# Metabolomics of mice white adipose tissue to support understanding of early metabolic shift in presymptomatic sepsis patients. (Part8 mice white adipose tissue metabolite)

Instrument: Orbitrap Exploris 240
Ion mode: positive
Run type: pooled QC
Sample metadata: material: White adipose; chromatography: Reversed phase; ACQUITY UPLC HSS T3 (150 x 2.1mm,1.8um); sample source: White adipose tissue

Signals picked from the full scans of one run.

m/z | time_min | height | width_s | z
826.686 | 7.00 | 1.7e6 | 3 | 3
902.019 | 7.00 | 1.7e6 | 3 | -
763.634 | 7.00 | 1.7e6 | 3 | -
708.946 | 7.00 | 1.6e6 | 3 | -
827.185 | 7.00 | 1.5e6 | 3 | -
901.929 | 7.00 | 1.4e6 | 3 | -
902.110 | 7.00 | 1.4e6 | 3 | -
320.207 | 7.00 | 1.3e6 | 3 | -
708.875 | 7.00 | 1.3e6 | 3 | -
763.096 | 7.00 | 1.2e6 | 3 | -
901.747 | 7.00 | 1.1e6 | 3 | -
763.710 | 7.00 | 1.1e6 | 3 | -
902.201 | 7.00 | 1.1e6 | 3 | -
827.267 | 7.00 | 1.1e6 | 3 | -
709.017 | 7.00 | 1.0e6 | 4 | -
709.089 | 7.00 | 1.0e6 | 3 | -
708.803 | 7.00 | 9.7e5 | 3 | -
344.255 | 7.00 | 9.7e5 | 3 | -
113.060 | 7.01 | 1.1e6 | 3 | -
423.275 | 7.01 | 9.7e5 | 3 | 2
529.330 | 7.04 | 1.4e6 | 3 | 2
259.202 | 7.10 | 1.7e6 | 3 | 1
241.204 | 7.12 | 2.3e6 | 3 | 2
159.065 | 7.13 | 2.3e6 | 5 | 1
352.160 | 7.14 | 2.4e7 | 3 | 1
275.113 | 7.14 | 1.3e7 | 3 | 1
357.116 | 7.14 | 4.8e6 | 3 | 1
321.131 | 7.17 | 9.9e5 | 3 | -
209.201 | 7.18 | 6.6e6 | 3 | 1
218.211 | 7.21 | 4.2e6 | 3 | 1
251.185 | 7.21 | 2.4e6 | 5 | 1
293.186 | 7.22 | 1.5e6 | 3 | 1
177.112 | 7.23 | 1.1e6 | 3 | -
199.094 | 7.23 | 9.9e5 | 5 | -
183.078 | 7.24 | 3.1e6 | 3 | 1
155.047 | 7.24 | 1.2e6 | 3 | -
103.039 | 7.24 | 9.7e5 | 3 | -
161.096 | 7.27 | 3.0e6 | 3 | 1
181.071 | 7.27 | 1.0e6 | 3 | -
225.043 | 7.29 | 3.2e6 | 3 | -
231.207 | 7.29 | 1.8e6 | 3 | -
211.094 | 7.29 | 1.3e6 | 3 | -
265.035 | 7.29 | 1.0e6 | 3 | -
367.238 | 7.30 | 2.4e6 | 3 | 1
163.133 | 7.32 | 1.3e7 | 3 | 1
107.070 | 7.32 | 5.8e6 | 3 | -
89.060 | 7.32 | 4.1e6 | 3 | -
227.125 | 7.32 | 1.8e6 | 3 | -
172.133 | 7.32 | 1.8e6 | 4 | -
101.096 | 7.32 | 1.3e6 | 3 | -
155.107 | 7.32 | 1.0e6 | 4 | -
198.149 | 7.36 | 1.1e6 | 3 | -
171.149 | 7.38 | 3.0e7 | 3 | 1
322.210 | 7.38 | 4.2e6 | 3 | 1
300.228 | 7.38 | 3.6e6 | 3 | -
255.207 | 7.38 | 2.3e6 | 3 | -
89.071 | 7.38 | 1.4e6 | 3 | -
200.164 | 7.39 | 5.7e6 | 3 | 1
254.173 | 7.39 | 3.0e6 | 3 | -
222.146 | 7.39 | 2.0e6 | 3 | -
183.138 | 7.39 | 1.2e6 | 3 | -
207.159 | 7.39 | 1.2e6 | 3 | -
225.043 | 7.40 | 2.5e6 | 3 | -
95.085 | 7.40 | 1.2e6 | 4 | -
265.035 | 7.40 | 1.0e6 | 3 | -
289.212 | 7.41 | 1.1e6 | 3 | -
350.181 | 7.43 | 2.0e6 | 3 | -
355.136 | 7.43 | 1.1e6 | 3 | -
309.227 | 7.47 | 1.7e6 | 5 | -
642.698 | 7.49 | 5.2e6 | 3 | -
642.364 | 7.49 | 2.4e6 | 3 | -
643.033 | 7.49 | 2.3e6 | 3 | -
771.036 | 7.50 | 6.8e6 | 3 | -
771.237 | 7.50 | 5.1e6 | 3 | -
770.836 | 7.50 | 5.0e6 | 3 | -
642.531 | 7.50 | 4.4e6 | 3 | 3
771.437 | 7.50 | 3.1e6 | 3 | -
770.635 | 7.50 | 2.6e6 | 3 | 1
703.634 | 7.50 | 1.8e6 | 3 | 2
703.383 | 7.51 | 1.0e6 | 3 | 2
187.126 | 7.54 | 9.3e6 | 3 | 1
212.165 | 7.56 | 1.3e6 | 3 | -
300.278 | 7.56 | 1.1e6 | 3 | -
214.090 | 7.57 | 1.1e7 | 3 | 1
158.027 | 7.57 | 2.5e6 | 3 | -
236.072 | 7.57 | 2.3e6 | 3 | -
364.197 | 7.59 | 7.5e6 | 3 | 1
369.152 | 7.59 | 3.0e6 | 3 | -
287.149 | 7.59 | 2.1e6 | 3 | -
214.180 | 7.59 | 2.1e6 | 3 | -
347.170 | 7.59 | 1.1e6 | 3 | -
207.138 | 7.61 | 2.3e6 | 3 | -
203.128 | 7.61 | 1.4e6 | 3 | -
221.117 | 7.62 | 1.8e6 | 3 | -
505.317 | 7.63 | 9.6e5 | 3 | -
181.122 | 7.63 | 9.4e5 | 3 | -
246.243 | 7.64 | 6.2e6 | 3 | 1
683.545 | 7.66 | 5.3e6 | 3 | -
683.378 | 7.66 | 5.0e6 | 3 | 3
820.053 | 7.66 | 4.0e6 | 3 | -
820.253 | 7.66 | 3.2e6 | 3 | -
819.852 | 7.66 | 3.1e6 | 3 | 1
683.879 | 7.66 | 2.8e6 | 3 | -
87.044 | 7.66 | 2.7e6 | 3 | -
223.133 | 7.66 | 2.6e6 | 3 | -
820.454 | 7.66 | 2.1e6 | 3 | -
683.211 | 7.66 | 1.9e6 | 3 | -
205.143 | 7.66 | 1.5e6 | 3 | -
381.254 | 7.66 | 1.1e6 | 3 | -
819.652 | 7.67 | 1.4e6 | 3 | 1
205.122 | 7.67 | 1.3e6 | 3 | -
257.222 | 7.67 | 1.3e6 | 3 | -
332.161 | 7.68 | 2.4e6 | 3 | -
384.296 | 7.68 | 1.0e6 | 5 | -
163.075 | 7.69 | 1.1e6 | 4 | -
259.238 | 7.71 | 1.8e6 | 3 | -
226.180 | 7.72 | 1.3e7 | 3 | 1
244.191 | 7.72 | 5.1e6 | 3 | -
251.128 | 7.72 | 2.2e6 | 4 | -
266.173 | 7.72 | 2.1e6 | 3 | -
233.117 | 7.72 | 2.1e6 | 4 | 1
217.122 | 7.72 | 1.9e6 | 3 | -
299.062 | 7.73 | 3.1e6 | 3 | -
495.224 | 7.73 | 1.3e6 | 3 | -
221.117 | 7.73 | 1.1e6 | 3 | -
339.054 | 7.73 | 1.1e6 | 3 | -
113.060 | 7.74 | 1.6e6 | 3 | -
304.175 | 7.74 | 1.5e6 | 3 | -
378.212 | 7.74 | 1.3e6 | 3 | -
228.196 | 7.75 | 7.6e7 | 3 | 1
250.178 | 7.75 | 2.6e7 | 3 | 1
282.204 | 7.75 | 1.9e7 | 3 | 1
193.159 | 7.75 | 6.4e6 | 3 | 1
211.169 | 7.75 | 6.3e6 | 3 | 1
135.080 | 7.75 | 4.5e6 | 3 | -
175.148 | 7.75 | 3.8e6 | 3 | 1
229.180 | 7.75 | 2.8e6 | 4 | 1
149.023 | 7.75 | 1.8e6 | 3 | -
177.055 | 7.75 | 1.6e6 | 2 | -
202.078 | 7.75 | 1.5e6 | 37 | -
243.195 | 7.75 | 1.3e6 | 3 | -
298.178 | 7.75 | 1.3e6 | 3 | -
242.211 | 7.75 | 1.1e6 | 3 | -
163.112 | 7.77 | 2.6e7 | 3 | 1
266.152 | 7.77 | 2.8e6 | 3 | 1
107.049 | 7.77 | 2.3e6 | 3 | -
87.080 | 7.78 | 2.1e7 | 7 | -
109.101 | 7.78 | 1.6e6 | 4 | -
249.148 | 7.81 | 3.6e6 | 7 | 1
219.138 | 7.81 | 9.6e5 | 4 | -
223.064 | 7.82 | 5.6e7 | 3 | -
263.056 | 7.82 | 7.6e6 | 3 | -
225.061 | 7.82 | 5.8e6 | 3 | -
235.133 | 7.82 | 2.6e6 | 9 | 1
225.043 | 7.82 | 2.2e6 | 3 | -
237.079 | 7.82 | 1.5e6 | 3 | -
264.055 | 7.82 | 1.0e6 | 3 | -
87.080 | 7.83 | 2.4e7 | 3 | -
224.063 | 7.83 | 6.6e6 | 3 | 1
448.218 | 7.83 | 2.0e6 | 3 | -
265.104 | 7.84 | 1.1e6 | 3 | -
158.154 | 7.86 | 5.0e6 | 3 | 1
87.080 | 7.89 | 2.6e7 | 3 | -
327.008 | 7.89 | 1.8e7 | 3 | 1
251.000 | 7.89 | 5.9e6 | 3 | 1
331.002 | 7.89 | 5.4e6 | 3 | 1
174.992 | 7.89 | 1.7e6 | 3 | -
534.255 | 7.89 | 1.1e6 | 3 | -
72.081 | 7.90 | 5.1e6 | 23 | -
393.286 | 7.91 | 9.1e6 | 3 | 1
376.259 | 7.91 | 2.9e6 | 3 | 1
225.148 | 7.96 | 1.9e6 | 3 | -
239.162 | 7.97 | 5.6e6 | 3 | 1
83.086 | 7.97 | 5.3e6 | 3 | 1
199.169 | 7.97 | 4.7e6 | 3 | 1
81.070 | 7.97 | 1.3e6 | 3 | -
139.148 | 7.97 | 1.3e6 | 3 | -
338.342 | 8.01 | 9.5e6 | 20 | 1
73.065 | 8.01 | 8.3e6 | 24 | -
209.154 | 8.01 | 1.4e6 | 3 | -
225.196 | 8.01 | 1.3e6 | 3 | -
371.240 | 8.01 | 1.0e6 | 73 | 1
360.324 | 8.02 | 2.6e6 | 20 | 1
274.274 | 8.03 | 3.1e7 | 3 | 1
101.096 | 8.04 | 4.4e6 | 7 | -
198.185 | 8.04 | 9.5e5 | 3 | -
288.290 | 8.06 | 1.1e6 | 6 | -
415.211 | 8.07 | 3.8e7 | 3 | 1
87.080 | 8.07 | 3.0e7 | 19 | -
432.238 | 8.07 | 2.2e7 | 3 | 1
446.254 | 8.07 | 1.6e6 | 3 | 1
119.086 | 8.07 | 1.4e6 | 3 | -
381.298 | 8.07 | 1.2e6 | 12 | 1
437.193 | 8.07 | 1.2e6 | 3 | 1
302.269 | 8.07 | 1.0e6 | 3 | -
249.206 | 8.08 | 1.7e6 | 4 | 1
72.081 | 8.09 | 4.9e6 | 4 | -
219.138 | 8.09 | 2.6e6 | 4 | 1
101.096 | 8.12 | 5.7e6 | 5 | -
217.122 | 8.12 | 9.4e5 | 3 | -
287.269 | 8.13 | 1.0e7 | 3 | 1
231.159 | 8.13 | 3.0e6 | 3 | 1
288.290 | 8.14 | 3.4e6 | 3 | 1
171.102 | 8.14 | 2.0e6 | 3 | -
209.154 | 8.14 | 1.6e6 | 4 | 1
227.164 | 8.15 | 2.1e6 | 3 | 1
191.143 | 8.16 | 4.5e6 | 3 | 1
256.227 | 8.16 | 2.9e6 | 4 | 1
221.117 | 8.16 | 1.3e6 | 3 | 1
278.209 | 8.16 | 1.2e6 | 4 | 1
290.269 | 8.16 | 1.1e6 | 3 | -
277.180 | 8.16 | 9.3e5 | 3 | 1
172.170 | 8.17 | 2.6e6 | 3 | 1
101.096 | 8.19 | 6.1e6 | 10 | -
279.102 | 8.22 | 1.5e7 | 3 | 1
251.070 | 8.22 | 3.4e6 | 3 | 1
347.125 | 8.22 | 1.4e6 | 3 | 1
87.080 | 8.24 | 2.6e7 | 3 | -
325.143 | 8.26 | 5.6e6 | 3 | 1
111.117 | 8.26 | 9.5e5 | 5 | -
476.277 | 8.27 | 3.4e6 | 3 | 1
535.335 | 8.27 | 1.7e6 | 3 | 2
557.348 | 8.27 | 1.6e6 | 4 | 2
223.064 | 8.28 | 1.1e7 | 3 | -
297.082 | 8.28 | 5.1e6 | 3 | -
315.093 | 8.28 | 2.1e6 | 3 | 1
337.075 | 8.28 | 1.6e6 | 3 | 1
288.290 | 8.28 | 1.5e6 | 3 | 1
224.062 | 8.28 | 1.5e6 | 3 | -
332.120 | 8.28 | 1.3e6 | 3 | 1
491.309 | 8.28 | 1.3e6 | 4 | 2
299.062 | 8.28 | 1.3e6 | 3 | 1
288.253 | 8.28 | 1.3e6 | 3 | -
225.061 | 8.28 | 1.1e6 | 3 | -
298.082 | 8.28 | 1.1e6 | 3 | -
469.296 | 8.28 | 9.7e5 | 3 | -
87.080 | 8.31 | 2.7e7 | 12 | -
601.374 | 8.34 | 2.4e6 | 3 | 2
623.388 | 8.34 | 1.8e6 | 4 | 2
645.401 | 8.34 | 1.3e6 | 4 | 2
72.081 | 8.35 | 4.9e6 | 40 | -
557.348 | 8.35 | 3.1e6 | 3 | 2
579.361 | 8.35 | 2.7e6 | 4 | 2
209.190 | 8.35 | 1.4e6 | 3 | 1
191.179 | 8.35 | 1.3e6 | 4 | 1
249.183 | 8.35 | 1.3e6 | 3 | 1
535.335 | 8.36 | 3.3e6 | 3 | 2
513.322 | 8.36 | 3.1e6 | 4 | 2
491.309 | 8.36 | 2.9e6 | 3 | 2
327.078 | 8.36 | 2.8e6 | 3 | 1
294.206 | 8.36 | 1.2e6 | 3 | -
469.296 | 8.37 | 2.7e6 | 3 | 2
447.283 | 8.37 | 2.5e6 | 3 | 2
425.270 | 8.37 | 1.4e6 | 3 | 2
832.505 | 8.37 | 1.1e6 | 3 | 1
700.427 | 8.38 | 2.1e6 | 3 | 1
744.453 | 8.38 | 2.0e6 | 3 | 1
231.159 | 8.38 | 1.6e6 | 4 | 1
788.479 | 8.38 | 1.6e6 | 4 | 1
656.401 | 8.39 | 2.0e6 | 3 | 1
612.374 | 8.39 | 1.8e6 | 3 | 1
568.348 | 8.39 | 1.4e6 | 3 | 1
524.322 | 8.39 | 9.4e5 | 3 | 1
309.206 | 8.40 | 2.0e6 | 3 | 1
345.275 | 8.41 | 3.2e6 | 3 | 1
239.164 | 8.43 | 1.9e6 | 3 | 1
189.073 | 8.43 | 1.3e6 | 85 | -
198.185 | 8.46 | 9.5e5 | 3 | -
324.274 | 8.48 | 3.1e6 | 3 | 1
291.195 | 8.48 | 1.3e6 | 3 | 1
343.295 | 8.50 | 3.5e6 | 4 | 1
299.162 | 8.52 | 3.5e6 | 3 | 1
161.096 | 8.52 | 3.3e6 | 3 | 1
277.180 | 8.52 | 2.9e6 | 3 | 1
203.107 | 8.52 | 1.8e6 | 3 | 1
221.117 | 8.52 | 1.4e6 | 4 | 1
354.285 | 8.53 | 2.0e6 | 4 | 1
235.169 | 8.61 | 1.2e6 | 3 | -
302.305 | 8.63 | 4.1e6 | 4 | 1
245.175 | 8.67 | 6.8e6 | 3 | 1
115.039 | 8.67 | 4.9e6 | 3 | 1
171.102 | 8.67 | 3.2e6 | 3 | 1
101.096 | 8.76 | 5.0e6 | 3 | -
249.185 | 8.76 | 3.5e6 | 3 | 1
87.080 | 8.79 | 2.9e7 | 20 | -
132.958 | 8.80 | 2.5e6 | 319 | -
91.737 | 8.80 | 1.5e6 | 2 | -
451.276 | 8.80 | 1.1e6 | 6 | -
430.346 | 8.81 | 4.2e8 | 3 | 1
842.659 | 8.81 | 2.0e8 | 3 | 1
825.632 | 8.81 | 5.3e7 | 3 | 1
377.299 | 8.81 | 4.7e7 | 3 | 1
847.614 | 8.81 | 2.9e7 | 3 | 1
359.288 | 8.81 | 1.3e7 | 3 | 1
435.302 | 8.81 | 1.2e7 | 5 | 1
395.309 | 8.81 | 9.9e6 | 3 | 1
358.282 | 8.81 | 9.3e6 | 3 | -
93.630 | 8.81 | 8.9e6 | 3 | -
93.741 | 8.81 | 4.8e6 | 3 | -
429.340 | 8.81 | 4.0e6 | 3 | -
841.653 | 8.81 | 3.9e6 | 3 | -
879.551 | 8.81 | 2.6e6 | 3 | 1
467.239 | 8.81 | 2.2e6 | 5 | 1
376.293 | 8.81 | 2.1e6 | 3 | -
863.587 | 8.81 | 1.8e6 | 3 | 1
93.628 | 8.81 | 1.4e6 | 3 | -
444.362 | 8.81 | 1.3e6 | 5 | 1
93.853 | 8.81 | 1.2e6 | 3 | -
94.180 | 8.81 | 1.1e6 | 3 | -
91.849 | 8.81 | 1.1e6 | 3 | -
540.269 | 8.82 | 2.5e6 | 5 | 1
315.301 | 8.82 | 1.8e6 | 4 | 1
202.078 | 8.83 | 4.0e6 | 4 | 1
203.086 | 8.83 | 9.3e5 | 5 | -
783.552 | 8.84 | 1.6e6 | 3 | -
778.598 | 8.84 | 1.0e6 | 2 | 1
371.240 | 8.85 | 1.3e7 | 3 | 1
331.248 | 8.85 | 1.2e7 | 3 | 1
149.023 | 8.85 | 6.3e6 | 3 | 1
310.310 | 8.85 | 1.3e6 | 13 | 1
257.211 | 8.85 | 1.3e6 | 5 | 1
313.143 | 8.86 | 7.3e6 | 3 | 1
205.086 | 8.86 | 5.1e6 | 5 | 1
91.054 | 8.86 | 3.5e6 | 3 | 1
335.125 | 8.86 | 1.0e6 | 3 | 1
163.039 | 8.87 | 1.8e6 | 5 | -
279.159 | 8.88 | 6.9e6 | 4 | 1
244.227 | 8.88 | 6.3e6 | 4 | 1
266.209 | 8.88 | 1.2e6 | 3 | -
259.190 | 8.93 | 5.3e6 | 3 | 1
185.117 | 8.93 | 2.4e6 | 3 | -
361.222 | 8.93 | 1.8e6 | 3 | 1
87.080 | 8.94 | 2.5e7 | 3 | -
200.201 | 8.94 | 1.2e7 | 3 | 1
389.112 | 8.94 | 5.3e6 | 3 | 1
297.082 | 8.94 | 4.8e6 | 3 | -
223.064 | 8.94 | 2.0e6 | 4 | -
222.183 | 8.94 | 1.5e6 | 3 | -
167.055 | 8.94 | 1.3e6 | 3 | -
371.101 | 8.94 | 1.2e6 | 3 | 1
298.082 | 8.94 | 1.0e6 | 3 | -
149.023 | 8.97 | 1.7e7 | 3 | 1
279.159 | 8.97 | 1.3e7 | 3 | 1
205.086 | 8.97 | 1.3e7 | 3 | 1
163.039 | 8.97 | 4.3e6 | 3 | 1
301.141 | 8.97 | 3.0e6 | 3 | 1
271.227 | 9.04 | 1.4e6 | 5 | 1
297.204 | 9.06 | 2.8e6 | 3 | 1
492.308 | 9.06 | 1.6e6 | 3 | 1
257.211 | 9.07 | 4.3e6 | 5 | 1
191.086 | 9.07 | 2.1e6 | 3 | 1
233.190 | 9.07 | 1.5e6 | 4 | 1
87.080 | 9.08 | 2.8e7 | 12 | -
349.258 | 9.08 | 1.5e7 | 5 | 1
366.285 | 9.08 | 1.1e7 | 5 | 1
380.301 | 9.08 | 1.9e6 | 5 | 1
371.240 | 9.09 | 6.7e7 | 5 | 1
331.248 | 9.09 | 4.3e7 | 5 | 1
387.214 | 9.09 | 3.6e6 | 5 | 1
200.201 | 9.13 | 1.3e6 | 5 | 1
416.367 | 9.14 | 3.0e6 | 3 | 1
440.268 | 9.19 | 2.6e6 | 4 | 1
336.311 | 9.20 | 2.4e6 | 4 | 1
443.205 | 9.20 | 2.3e6 | 4 | 1
421.223 | 9.20 | 1.4e6 | 4 | 1
291.253 | 9.20 | 1.3e6 | 9 | 1
416.268 | 9.20 | 1.2e6 | 4 | 1
319.284 | 9.20 | 9.9e5 | 4 | 1
273.185 | 9.22 | 1.5e6 | 4 | 1
394.280 | 9.26 | 1.2e6 | 5 | 1
297.204 | 9.27 | 4.2e7 | 4 | 1
87.080 | 9.27 | 2.8e7 | 11 | -
257.211 | 9.27 | 2.6e7 | 4 | 1
275.222 | 9.27 | 1.9e7 | 4 | 1
399.235 | 9.27 | 3.2e6 | 5 | 1
183.174 | 9.27 | 2.4e6 | 4 | 1
571.418 | 9.27 | 2.2e6 | 3 | 1
313.178 | 9.27 | 2.1e6 | 4 | 1
359.243 | 9.27 | 1.9e6 | 5 | 1
292.248 | 9.27 | 1.3e6 | 4 | 1
380.337 | 9.28 | 3.5e6 | 3 | 1
251.201 | 9.29 | 4.0e6 | 4 | 1
460.294 | 9.29 | 3.4e6 | 3 | 1
487.231 | 9.29 | 1.3e6 | 4 | 1
465.249 | 9.29 | 1.1e6 | 4 | 1
268.227 | 9.29 | 1.1e6 | 4 | 1
191.179 | 9.29 | 9.7e5 | 5 | -
424.363 | 9.36 | 4.1e6 | 4 | 1
504.320 | 9.36 | 3.4e6 | 3 | 1
87.080 | 9.41 | 2.7e7 | 15 | -
73.065 | 9.41 | 7.2e6 | 34 | -
381.298 | 9.42 | 1.7e7 | 11 | 1
427.267 | 9.42 | 2.5e6 | 7 | 1
422.311 | 9.42 | 1.8e6 | 5 | 1
397.271 | 9.42 | 1.6e6 | 11 | 1
468.389 | 9.43 | 4.3e6 | 4 | 1
548.346 | 9.43 | 1.6e6 | 4 | 1
359.316 | 9.44 | 1.2e7 | 11 | 1
376.342 | 9.44 | 3.8e6 | 10 | -
341.305 | 9.44 | 3.7e6 | 10 | 1
